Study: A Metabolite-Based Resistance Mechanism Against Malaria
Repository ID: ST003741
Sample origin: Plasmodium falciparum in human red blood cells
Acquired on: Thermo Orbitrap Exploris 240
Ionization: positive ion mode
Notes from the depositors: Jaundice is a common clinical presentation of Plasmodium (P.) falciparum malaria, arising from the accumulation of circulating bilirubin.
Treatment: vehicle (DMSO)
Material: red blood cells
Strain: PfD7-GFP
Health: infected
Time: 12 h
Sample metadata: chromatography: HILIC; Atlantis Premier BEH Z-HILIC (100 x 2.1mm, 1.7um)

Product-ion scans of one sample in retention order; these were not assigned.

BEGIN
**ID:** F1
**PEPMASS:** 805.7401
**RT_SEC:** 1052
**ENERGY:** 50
Ion m/z,Abundance
86.0967,79
97.8916,48
110.0709,100
144.9048,54
END

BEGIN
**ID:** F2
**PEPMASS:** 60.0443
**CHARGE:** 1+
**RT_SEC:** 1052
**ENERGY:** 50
Ion m/z,Abundance
42.0338,2
43.0178,35
60.0443,100
END

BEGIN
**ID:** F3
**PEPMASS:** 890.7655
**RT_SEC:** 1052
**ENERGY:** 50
Ion m/z,Abundance
484.2861,42
566.3055,39
654.3578,65
671.3630,34
767.4461,100
END

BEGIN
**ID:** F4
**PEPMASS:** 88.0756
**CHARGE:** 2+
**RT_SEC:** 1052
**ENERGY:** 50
Ion m/z,Abundance
43.0178,30
54.3396,6
70.0652,57
88.0757,100
END

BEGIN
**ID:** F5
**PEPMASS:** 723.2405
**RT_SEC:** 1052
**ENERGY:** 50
Ion m/z,Abundance
86.0961,100
88.4454,70
94.7667,89
146.2741,79
194.3770,72
655.9102,75
END

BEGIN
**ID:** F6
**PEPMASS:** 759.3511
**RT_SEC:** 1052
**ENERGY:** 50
Ion m/z,Abundance
84.0810,54
86.0965,66
110.0715,100
123.8507,29
129.1023,32
255.0890,29
288.1170,30
440.8651,28
END

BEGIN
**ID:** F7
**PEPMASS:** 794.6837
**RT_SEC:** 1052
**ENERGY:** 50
Ion m/z,Abundance
152.8355,89
228.4267,100
276.6266,92
END

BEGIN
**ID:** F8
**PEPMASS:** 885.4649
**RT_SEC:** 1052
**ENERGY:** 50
Ion m/z,Abundance
110.0717,100
120.0808,55
129.1021,66
190.9705,38
536.7266,42
746.3065,39
END

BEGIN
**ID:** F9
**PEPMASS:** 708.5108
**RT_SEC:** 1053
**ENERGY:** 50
Ion m/z,Abundance
91.0444,15
94.9152,17
110.0856,16
167.8883,16
179.1354,20
228.0010,18
327.0770,85
383.1415,59
439.2031,56
495.2649,100
551.3297,82
607.3900,27
636.3801,19
END

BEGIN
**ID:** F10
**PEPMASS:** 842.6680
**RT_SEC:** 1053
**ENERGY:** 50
Ion m/z,Abundance
110.0710,100
120.0812,28
129.1026,18
469.3474,18
END

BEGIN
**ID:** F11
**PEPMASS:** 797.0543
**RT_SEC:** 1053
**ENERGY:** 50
Ion m/z,Abundance
407.7279,100
654.3618,92
END

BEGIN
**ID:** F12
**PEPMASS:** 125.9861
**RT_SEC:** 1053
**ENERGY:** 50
Ion m/z,Abundance
84.9597,86
108.0444,100
END

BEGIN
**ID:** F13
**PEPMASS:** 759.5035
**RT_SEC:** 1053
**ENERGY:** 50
Ion m/z,Abundance
84.0806,76
86.0960,37
110.0715,100
177.9227,32
747.1129,29
END

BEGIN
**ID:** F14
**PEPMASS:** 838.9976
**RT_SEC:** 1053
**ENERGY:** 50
Ion m/z,Abundance
96.8734,88
109.4596,100
226.3569,95
327.9990,92
398.2852,89
END

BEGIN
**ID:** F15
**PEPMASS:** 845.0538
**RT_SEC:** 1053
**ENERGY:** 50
Ion m/z,Abundance
90.4398,39
110.0711,100
129.1016,47
150.7236,38
228.4293,40
544.9367,36
END

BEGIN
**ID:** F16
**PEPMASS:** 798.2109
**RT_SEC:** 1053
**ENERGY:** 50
Ion m/z,Abundance
412.0825,91
448.9350,77
477.8145,83
479.9974,82
502.3835,80
502.4886,78
553.8185,81
558.1519,93
581.2049,84
638.2849,81
638.7372,93
664.6650,83
681.4022,93
697.9700,88
716.3363,95
727.8230,91
737.0500,100
END

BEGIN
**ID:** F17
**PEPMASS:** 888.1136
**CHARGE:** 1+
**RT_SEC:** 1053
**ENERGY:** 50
Ion m/z,Abundance
130.3672,81
178.5897,100
356.8187,91
END

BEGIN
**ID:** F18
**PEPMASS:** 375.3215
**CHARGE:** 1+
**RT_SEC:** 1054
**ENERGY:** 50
Ion m/z,Abundance
51.8269,91
54.6376,96
58.2518,89
179.7494,91
225.7623,86
271.6864,100
END

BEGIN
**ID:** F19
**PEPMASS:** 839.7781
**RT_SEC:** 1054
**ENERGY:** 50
Ion m/z,Abundance
154.8750,86
324.6873,100
349.9612,90
370.1938,90
END

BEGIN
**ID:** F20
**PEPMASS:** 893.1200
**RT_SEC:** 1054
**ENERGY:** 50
Ion m/z,Abundance
110.0712,100
129.1021,28
141.2255,17
198.5779,20
242.4121,16
623.7880,16
END

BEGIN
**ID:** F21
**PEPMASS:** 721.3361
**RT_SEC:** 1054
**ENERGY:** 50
Ion m/z,Abundance
90.5873,100
162.5289,89
END

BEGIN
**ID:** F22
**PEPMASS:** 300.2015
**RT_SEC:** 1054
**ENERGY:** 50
Ion m/z,Abundance
52.8344,100
82.0022,73
85.3501,85
94.0681,97
138.9815,72
147.4741,73
END

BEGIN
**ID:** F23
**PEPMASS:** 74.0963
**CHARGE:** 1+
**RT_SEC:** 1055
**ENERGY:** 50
Ion m/z,Abundance
46.0650,11
74.0963,100
END

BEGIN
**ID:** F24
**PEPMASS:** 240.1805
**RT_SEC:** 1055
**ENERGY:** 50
Ion m/z,Abundance
64.3334,82
66.6300,97
75.0923,96
105.0552,85
129.7241,92
130.1320,100
END

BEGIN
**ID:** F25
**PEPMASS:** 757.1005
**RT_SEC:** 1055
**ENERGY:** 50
Ion m/z,Abundance
84.0808,54
86.0962,39
102.1418,34
110.0716,100
120.0818,33
232.8153,26
464.5317,28
END

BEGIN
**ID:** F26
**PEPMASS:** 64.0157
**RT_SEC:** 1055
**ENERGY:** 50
Ion m/z,Abundance
43.7144,100
END

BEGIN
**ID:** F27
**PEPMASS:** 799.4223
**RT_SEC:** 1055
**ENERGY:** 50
Ion m/z,Abundance
84.0809,76
86.0965,37
110.0715,100
132.1343,31
194.8303,34
436.6627,39
456.0412,40
550.0405,33
END

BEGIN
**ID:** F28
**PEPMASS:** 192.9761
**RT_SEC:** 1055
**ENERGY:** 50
Ion m/z,Abundance
47.6738,55
47.7651,48
52.0989,52
76.3235,63
106.0493,54
107.9597,100
END

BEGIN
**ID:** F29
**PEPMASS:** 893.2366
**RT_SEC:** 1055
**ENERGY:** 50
Ion m/z,Abundance
110.0714,100
147.1851,36
321.2014,35
797.1990,37
842.3439,37
END

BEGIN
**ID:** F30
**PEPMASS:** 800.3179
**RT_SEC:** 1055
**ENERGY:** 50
Ion m/z,Abundance
110.0715,100
142.8999,53
335.8286,52
552.4773,57
END

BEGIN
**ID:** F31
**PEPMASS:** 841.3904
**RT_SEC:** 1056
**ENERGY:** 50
Ion m/z,Abundance
491.8817,100
END

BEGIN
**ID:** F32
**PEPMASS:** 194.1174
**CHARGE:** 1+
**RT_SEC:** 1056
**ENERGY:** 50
Ion m/z,Abundance
58.0652,33
107.0496,15
135.0440,100
194.1174,52
END

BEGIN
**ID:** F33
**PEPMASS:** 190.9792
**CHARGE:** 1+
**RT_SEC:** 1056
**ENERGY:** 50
Ion m/z,Abundance
53.8708,46
79.3941,46
99.9605,45
103.6390,43
105.9630,100
END

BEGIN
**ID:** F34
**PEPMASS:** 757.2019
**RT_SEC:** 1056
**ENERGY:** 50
Ion m/z,Abundance
84.0809,100
86.0965,89
110.0714,90
120.0808,95
259.7122,76
331.2734,71
362.0036,79
373.0993,78
END

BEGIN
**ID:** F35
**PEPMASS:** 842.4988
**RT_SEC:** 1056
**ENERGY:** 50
Ion m/z,Abundance
110.0713,100
120.0813,85
302.3358,67
466.9283,68
END

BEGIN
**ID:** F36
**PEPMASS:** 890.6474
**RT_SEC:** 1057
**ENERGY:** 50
Ion m/z,Abundance
458.2196,100
538.9976,97
END

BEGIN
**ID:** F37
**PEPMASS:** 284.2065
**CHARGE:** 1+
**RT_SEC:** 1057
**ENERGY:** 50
Ion m/z,Abundance
50.6120,100
71.3913,92
74.7691,85
76.5985,81
80.2398,85
87.0418,90
199.5429,93
227.5068,91
END

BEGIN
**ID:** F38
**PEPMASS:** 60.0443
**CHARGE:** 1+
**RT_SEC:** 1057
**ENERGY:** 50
Ion m/z,Abundance
42.0338,2
43.0178,37
60.0443,100
END

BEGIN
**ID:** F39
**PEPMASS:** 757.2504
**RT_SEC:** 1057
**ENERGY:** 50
Ion m/z,Abundance
110.0715,100
230.7705,36
521.6771,38
581.4020,41
END

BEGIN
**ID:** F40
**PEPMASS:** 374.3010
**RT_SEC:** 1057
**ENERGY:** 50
Ion m/z,Abundance
92.4184,86
95.3599,90
105.3906,100
133.1173,96
143.9613,89
END
